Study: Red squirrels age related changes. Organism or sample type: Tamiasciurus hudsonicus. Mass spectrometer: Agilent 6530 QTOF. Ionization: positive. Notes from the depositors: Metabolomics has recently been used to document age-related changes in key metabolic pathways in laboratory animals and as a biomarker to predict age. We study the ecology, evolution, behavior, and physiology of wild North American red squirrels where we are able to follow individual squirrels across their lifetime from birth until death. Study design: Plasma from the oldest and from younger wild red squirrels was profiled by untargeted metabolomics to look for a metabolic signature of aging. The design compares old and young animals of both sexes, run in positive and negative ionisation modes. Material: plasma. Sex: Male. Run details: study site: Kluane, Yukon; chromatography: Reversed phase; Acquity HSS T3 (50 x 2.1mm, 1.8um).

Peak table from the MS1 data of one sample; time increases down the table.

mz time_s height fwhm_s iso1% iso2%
158.961 11 3.3e3 8 - -
158.966 13 3.3e3 8 - -
158.962 24 3.1e3 7 - -
184.986 30 1.3e4 3 - -
141.000 30 7.6e3 3 - -
186.981 30 5.6e3 3 12 16
99.972 30 5.5e3 3 - -
128.019 30 4.5e3 3 - -
143.960 31 1.4e4 3 - -
84.960 31 1.2e4 3 - -
145.955 31 5.4e3 3 - -
140.961 31 5.1e3 3 - -
142.032 31 4.7e3 2 - -
203.222 32 1.6e4 2 11 -
130.086 32 1.5e4 2 10 -
116.070 32 1.1e4 2 - -
115.086 32 6.3e3 3 - -
64.016 32 4.6e3 3 - -
169.094 32 1.2e4 4 - -
272.944 32 8.4e3 3 - -
340.933 32 4.3e3 2 - -
164.073 32 3.7e3 3 - -
288.920 32 3.3e3 2 - -
327.052 33 1.3e4 3 - -
531.015 33 7.8e3 3 - -
177.061 33 6.6e3 5 - -
313.037 33 5.7e3 3 - -
463.028 33 4.6e3 3 - -
599.002 33 4.4e3 3 - -
544.896 33 3.6e3 2 - -
612.882 33 3.5e3 2 - -
748.860 33 3.1e3 2 - -
680.870 33 3.1e3 2 - -
804.844 33 1.1e4 2 - -
736.855 33 9.7e3 2 - -
155.079 33 4.0e3 4 - -
516.998 33 3.8e3 3 - -
259.063 33 3.7e3 4 - -
771.351 33 3.6e3 2 - -
666.988 33 3.3e3 3 - -
